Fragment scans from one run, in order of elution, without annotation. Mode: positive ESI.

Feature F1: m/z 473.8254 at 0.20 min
strong, 30-100%: 445.460 / 455.140 / 455.972 / 464.266. medium, 5-30%: 327.139 / 345.142 / 401.316 / 409.095 / 438.231 / 440.689 / 442.071 / 457.204 / 462.371 / 464.766.

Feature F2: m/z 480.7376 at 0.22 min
strong, 30-100%: 462.240 / 462.993. medium, 5-30%: 326.233 / 423.949 / 434.401 / 436.239 / 446.960 / 449.188 / 450.888 / 458.136 / 464.222 / 471.786 / 474.140 / 475.410.

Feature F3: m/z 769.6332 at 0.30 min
strong, 30-100%: 427.005 / 751.472. medium, 5-30%: 381.049 / 526.325 / 583.232 / 652.614 / 661.466 / 699.411 / 711.317 / 723.612 / 730.685 / 748.742 / 750.957 / 759.452.

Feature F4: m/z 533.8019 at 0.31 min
strong, 30-100%: 339.044 / 515.196 / 516.197. medium, 5-30%: 257.078 / 381.107 / 465.145 / 487.974 / 490.038 / 492.985 / 497.206 / 501.226 / 502.333 / 517.103 / 525.453.

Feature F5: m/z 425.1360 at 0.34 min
strong, 30-100%: 365.101. medium, 5-30%: 307.031 / 308.992 / 367.057 / 389.015 / 406.818. weak, 0-5%: 233.047 / 245.144 / 263.007 / 297.054 / 304.766 / 360.891 / 392.958 / 415.951.

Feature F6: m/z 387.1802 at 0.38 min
strong, 30-100%: 104.958 / 280.951. medium, 5-30%: 118.961 / 126.944 / 262.980 / 265.038 / 369.097. weak, 0-5%: 96.960 / 103.060 / 108.995 / 136.980 / 144.894 / 233.054 / 245.019.

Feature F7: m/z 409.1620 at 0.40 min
strong, 30-100%: 391.078. medium, 5-30%: 203.006 / 223.171 / 289.088 / 316.314 / 344.769 / 363.226 / 365.181 / 372.905 / 377.418 / 381.185 / 392.126 / 400.269. weak, 0-5%: 321.235.

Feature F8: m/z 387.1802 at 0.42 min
strong, 30-100%: 104.973. medium, 5-30%: 96.940 / 118.931 / 126.919 / 262.956 / 265.049 / 280.988. weak, 0-5%: 102.989 / 108.900 / 136.953 / 144.929 / 233.040 / 244.946 / 369.145.

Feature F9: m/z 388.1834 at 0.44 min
strong, 30-100%: 104.952 / 105.943. medium, 5-30%: 118.987 / 120.037 / 126.910 / 127.962 / 145.020 / 262.950 / 263.966 / 266.134 / 281.010 / 282.032 / 370.075. weak, 0-5%: 97.034.

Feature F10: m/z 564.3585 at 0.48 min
strong, 30-100%: 546.210 / 547.222. medium, 5-30%: 346.200 / 449.306 / 451.069 / 476.133 / 510.904 / 518.535 / 520.441 / 524.364 / 528.391 / 536.988 / 550.091 / 551.764.

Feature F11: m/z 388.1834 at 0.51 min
strong, 30-100%: 104.966 / 105.970. medium, 5-30%: 96.990 / 118.923 / 126.908 / 127.945 / 144.931 / 262.938 / 263.952 / 265.079 / 266.017 / 280.937 / 281.983 / 370.083.

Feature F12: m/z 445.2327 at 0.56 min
strong, 30-100%: 428.951. medium, 5-30%: 274.930 / 340.932 / 427.140. weak, 0-5%: 260.914 / 352.949 / 359.160 / 363.354 / 409.353 / 428.184.

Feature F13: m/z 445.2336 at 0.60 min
strong, 30-100%: 428.960. medium, 5-30%: 274.930 / 341.031 / 427.068. weak, 0-5%: 339.169 / 409.351 / 417.057 / 428.225 / 434.685.

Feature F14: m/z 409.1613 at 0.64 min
strong, 30-100%: 391.190. medium, 5-30%: 111.138 / 289.025 / 329.197 / 333.145 / 367.106 / 368.311 / 390.442. weak, 0-5%: 215.000 / 281.000 / 350.091 / 373.000 / 377.455 / 391.727.

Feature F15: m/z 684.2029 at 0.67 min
strong, 30-100%: 428.953. medium, 5-30%: 267.081 / 340.953 / 355.072 / 488.885 / 646.153. weak, 0-5%: 206.855 / 220.821 / 281.195 / 358.679 / 636.406 / 648.367 / 653.544 / 666.293.

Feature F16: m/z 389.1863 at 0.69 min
strong, 30-100%: 104.950 / 105.949. medium, 5-30%: 97.032 / 107.073 / 119.060 / 126.992 / 127.987 / 129.019 / 263.985 / 264.994 / 267.153 / 282.092 / 283.091 / 371.116.

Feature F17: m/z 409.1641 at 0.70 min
strong, 30-100%: 288.974 / 353.077 / 390.780 / 391.324. medium, 5-30%: 110.040 / 210.136 / 287.228 / 299.131 / 306.948 / 324.772 / 372.870 / 377.048 / 386.049 / 400.230.

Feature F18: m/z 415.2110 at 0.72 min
strong, 30-100%: 119.001 / 326.939. medium, 5-30%: 126.931 / 133.088 / 295.070 / 341.047 / 397.260. weak, 0-5%: 117.099 / 145.095 / 246.902 / 277.111 / 328.100 / 344.925 / 387.326.

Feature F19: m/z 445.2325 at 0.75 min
strong, 30-100%: 274.855 / 428.946. medium, 5-30%: 341.024 / 427.219. weak, 0-5%: 223.141.

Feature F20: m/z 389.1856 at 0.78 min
strong, 30-100%: 104.968 / 105.939. medium, 5-30%: 107.118 / 119.026 / 127.020 / 128.053 / 129.064 / 146.001 / 264.121 / 265.062 / 267.185 / 282.123 / 283.049 / 371.122.

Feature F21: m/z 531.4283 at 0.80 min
strong, 30-100%: 499.096 / 513.035. medium, 5-30%: 390.455 / 411.416 / 471.006 / 489.777 / 513.810 / 514.955 / 521.602. weak, 0-5%: 431.455.

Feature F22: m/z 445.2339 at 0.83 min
strong, 30-100%: 428.971. medium, 5-30%: 274.849 / 340.963 / 427.258. weak, 0-5%: 409.009 / 426.508 / 428.183.

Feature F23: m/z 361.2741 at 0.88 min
strong, 30-100%: 171.100 / 203.099 / 269.141 / 343.202. medium, 5-30%: 119.106 / 131.071 / 133.060 / 145.136 / 157.066 / 163.092 / 185.219 / 187.161 / 199.079 / 287.201.

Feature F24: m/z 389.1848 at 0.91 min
strong, 30-100%: 104.949 / 106.076 / 283.080. medium, 5-30%: 107.064 / 119.047 / 127.038 / 144.910 / 262.989 / 263.853 / 265.059 / 267.039 / 282.094 / 370.834. weak, 0-5%: 120.031.

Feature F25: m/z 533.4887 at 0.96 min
strong, 30-100%: 515.082 / 515.848 / 516.455. medium, 5-30%: 319.909 / 386.364 / 398.909 / 411.818 / 526.950.

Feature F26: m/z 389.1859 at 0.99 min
strong, 30-100%: 104.952 / 105.991 / 282.995. medium, 5-30%: 107.084 / 119.045 / 127.038 / 128.042 / 128.983 / 263.945 / 265.123 / 267.140 / 282.086 / 353.231 / 371.252.

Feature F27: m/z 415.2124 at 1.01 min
strong, 30-100%: 118.997 / 326.900. medium, 5-30%: 127.051 / 133.014 / 277.159 / 295.088 / 341.088 / 397.141. weak, 0-5%: 150.994 / 247.000 / 279.237 / 344.785 / 398.244 / 398.960.

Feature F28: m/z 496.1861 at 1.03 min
strong, 30-100%: 460.908. medium, 5-30%: 274.824 / 290.844 / 445.061 / 477.982. weak, 0-5%: 308.674 / 435.268 / 460.024.

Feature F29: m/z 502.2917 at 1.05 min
strong, 30-100%: 361.190 / 484.149. medium, 5-30%: 269.254 / 287.187 / 441.246 / 485.148. weak, 0-5%: 330.393 / 453.012 / 459.197.

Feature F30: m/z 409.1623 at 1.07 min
strong, 30-100%: 289.247 / 329.256 / 390.870 / 399.686. medium, 5-30%: 133.125 / 339.415 / 348.228 / 363.267 / 365.134 / 379.130 / 386.277 / 390.259 / 393.130 / 400.419.

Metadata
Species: Mus musculus
Acquired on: LTQ-FT Thermo Scientific
Sample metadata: material: hepatocyte lipid droplets; genotype: wild type; method: TG positive mode LC-MS, LTQ ion trap; treatment: fed high-fat diet
Study: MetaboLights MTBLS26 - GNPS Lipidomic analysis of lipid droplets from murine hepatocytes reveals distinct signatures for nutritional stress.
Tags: murine
